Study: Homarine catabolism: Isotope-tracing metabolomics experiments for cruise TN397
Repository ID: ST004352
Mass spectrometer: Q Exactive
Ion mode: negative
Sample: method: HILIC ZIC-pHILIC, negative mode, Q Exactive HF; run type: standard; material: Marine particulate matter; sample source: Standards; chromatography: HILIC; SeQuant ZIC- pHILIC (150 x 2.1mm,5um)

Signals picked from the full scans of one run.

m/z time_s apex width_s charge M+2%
213.089 466 1.2e5 39 - -
158.047 466 1.0e5 49 - -
100.003 466 1.0e5 12 - -
158.072 466 7.6e4 7 - -
61.009 466 7.5e4 14 - -
102.770 466 6.6e4 6 - -
146.072 467 3.8e5 15 - -
140.046 467 1.3e5 14 - -
165.078 467 1.3e5 16 - -
183.067 467 1.2e5 22 - -
137.046 467 1.1e5 9 - -
200.094 467 1.0e5 32 - -
142.040 467 1.0e5 19 - -
103.309 467 8.6e4 10 - -
122.072 467 8.5e4 22 - -
204.089 467 8.2e4 15 - -
129.091 467 8.2e4 4 - -
150.030 467 7.2e4 15 - -
117.045 467 6.7e4 65 - -
141.066 467 5.5e4 6 - -
176.057 467 4.9e4 10 - -
61.002 468 3.6e5 3 - -
61.027 468 1.4e5 37 - -
188.057 468 6.7e4 18 - -
96.044 468 6.2e4 11 - -
61.998 469 1.4e5 62 - -
61.037 469 7.4e4 12 - -
328.976 469 6.6e4 11 - -
164.046 471 9.4e4 22 - -
205.160 471 7.8e4 97 - -
235.121 471 5.2e4 9 - -
93.028 471 5.0e4 6 - -
176.990 472 1.3e5 11 - -
156.056 473 8.4e4 30 - -
196.063 473 6.5e4 34 - -
105.045 474 5.9e5 30 - -
108.044 474 5.8e4 5 - -
158.035 474 4.6e4 15 - -
91.039 475 4.8e4 26 - -
207.089 477 6.3e4 14 - -
80.024 477 4.4e4 12 - -
289.093 478 9.1e4 35 - -
114.935 478 5.4e4 8 - -
78.918 479 4.7e4 6 - -
116.034 480 1.3e5 15 - -
125.071 481 4.6e4 15 - -
114.055 482 4.7e4 12 - -
128.034 484 2.5e5 11 - -
202.108 484 6.7e4 14 - -
121.059 484 5.0e4 13 - -
112.051 484 4.2e4 7 - -
211.074 484 5.9e4 7 - -
242.105 484 4.1e4 8 - -
151.051 486 5.6e4 44 - -
199.074 486 5.1e4 8 - -
137.054 486 4.7e4 16 - -
154.061 487 5.0e4 21 - -
93.045 487 4.9e4 11 - -
61.037 487 4.4e4 13 - -
193.073 488 6.4e4 33 - -
96.044 488 5.8e4 16 - -
97.003 488 4.1e4 8 - -
61.017 489 3.3e5 9 - -
119.048 491 5.2e4 19 - -
85.040 492 4.9e4 30 - -
154.087 492 4.8e4 20 - -
188.093 493 7.4e4 20 - -
235.122 493 4.8e4 16 - -
115.003 493 4.1e4 34 - -
157.012 493 4.1e4 23 - -
146.055 494 7.1e4 29 - -
199.074 494 5.5e4 19 - -
211.074 494 5.1e4 19 - -
176.057 494 5.0e4 5 - -
178.073 494 4.8e4 15 - -
134.054 494 4.1e4 14 - -
61.009 495 6.9e4 26 - -
289.056 495 5.0e4 16 - -
235.954 495 4.8e4 19 - -
176.046 495 4.1e4 16 - -
105.045 496 5.7e5 14 - -
128.034 496 2.0e5 14 - -
61.027 496 7.8e4 20 - -
205.073 496 6.9e4 20 - -
307.054 496 6.3e4 14 - -
80.011 496 5.2e4 46 - -
268.071 496 4.8e4 13 - -
269.079 496 4.1e4 8 - -
81.045 496 5.8e5 88 - -
82.029 496 5.7e5 37 - -
107.043 496 5.7e5 76 - -
76.987 496 5.4e5 4 - -
123.055 496 4.8e5 99 - -
172.062 496 1.9e5 17 - -
94.004 496 9.3e4 4 - -
264.109 496 8.3e4 32 - -
112.039 496 7.7e4 19 - -
79.029 496 7.7e4 83 - -
109.051 496 6.2e4 57 - -
478.162 496 6.0e4 14 - -
115.014 496 6.0e4 40 - -
126.030 496 5.9e4 26 - -
243.100 496 5.0e4 18 - -
535.156 496 5.0e4 7 - -
93.028 496 4.8e4 38 - -
135.030 499 3.9e5 15 - -
101.035 500 6.6e4 7 - -
207.089 500 4.8e4 10 - -
119.035 501 4.5e4 14 - -
151.062 502 8.9e4 12 - -
213.073 502 5.3e4 13 - -
239.140 502 5.2e4 17 - -
61.037 502 4.6e4 6 - -
105.045 503 5.0e5 11 - -
173.957 503 8.4e4 13 - -
172.070 503 4.8e4 7 - -
108.044 503 4.4e4 17 - -
137.071 504 4.6e4 15 - -
174.954 504 4.6e4 16 - -
154.947 505 1.5e5 27 - -
185.045 505 7.3e4 23 - -
91.039 505 4.8e4 20 - -
61.026 506 7.4e4 10 - -
235.121 506 4.2e4 9 - -
97.065 507 8.4e4 17 - -
61.010 507 6.6e4 33 - -
141.055 508 5.1e4 26 - -
141.001 508 4.8e4 40 - -
140.965 508 4.2e4 6 - -
138.019 510 6.8e4 53 - -
61.001 511 2.3e5 13 - -
123.030 511 4.4e4 9 - -
228.089 513 7.1e4 26 - -
125.071 513 6.1e4 29 - -
84.044 513 5.6e4 13 - -
137.054 513 4.3e4 9 - -
210.059 513 4.3e4 9 - -
252.884 513 1.9e5 13 - -
136.040 513 1.7e5 14 - -
254.882 513 1.7e5 14 - -
182.824 513 6.4e4 6 - -
142.916 514 5.2e5 11 - -
140.918 514 4.6e5 10 - -
216.962 514 8.5e4 11 - -
155.036 515 7.3e4 12 - -
80.024 515 5.0e4 16 - -
129.055 515 4.2e4 25 - -
131.044 515 4.1e4 17 - -
218.960 517 8.6e4 8 - -
132.019 518 5.0e4 61 - -
243.100 518 4.8e4 11 - -
61.027 519 8.9e4 15 - -
61.017 521 5.2e5 5 - -
74.993 523 5.8e5 70 - -
132.983 523 8.5e4 15 - -
77.969 523 5.0e4 33 - -
201.089 523 4.9e4 47 - -
147.085 526 7.6e4 10 - -
337.907 526 5.0e4 12 - -
112.014 526 4.9e4 18 - -
82.029 528 5.0e5 14 - -
111.055 528 3.7e5 14 - -
191.057 528 6.6e4 15 - -
186.062 528 4.4e4 7 - -
119.043 528 4.1e4 12 - -
105.045 529 4.5e5 7 - -
93.020 529 5.9e4 6 - -
84.044 529 5.2e4 26 - -
126.030 529 4.6e4 54 - -
61.043 529 4.4e4 7 - -
123.030 529 4.4e4 23 - -
170.047 529 4.1e4 13 - -
102.055 530 3.5e5 16 - -
273.099 531 5.6e4 18 - -
139.062 531 4.8e4 14 - -
96.019 531 4.3e4 8 - -
235.954 532 7.6e4 21 - -
230.105 532 4.6e4 31 - -
134.059 532 4.4e4 5 - -
151.062 533 7.6e4 18 - -
61.010 533 5.3e4 26 - -
256.237 534 5.7e4 17 - -
137.071 534 5.3e4 9 - -
80.011 534 4.9e4 17 - -
141.066 534 4.7e4 11 - -
133.051 535 4.9e5 58 1 -
95.979 535 4.4e5 37 - -
95.024 535 3.9e5 92 - -
76.987 535 3.0e5 22 - -
97.040 535 2.8e5 49 - -
76.003 535 1.4e5 11 - -
174.078 535 1.1e5 18 - -
94.004 535 1.0e5 12 - -
211.074 535 6.7e4 14 - -
149.054 535 6.6e4 7 - -
85.040 535 6.4e4 30 - -
119.035 535 6.1e4 31 - -
115.014 535 5.9e4 11 - -
159.031 535 5.8e4 37 - -
200.058 535 5.7e4 32 - -
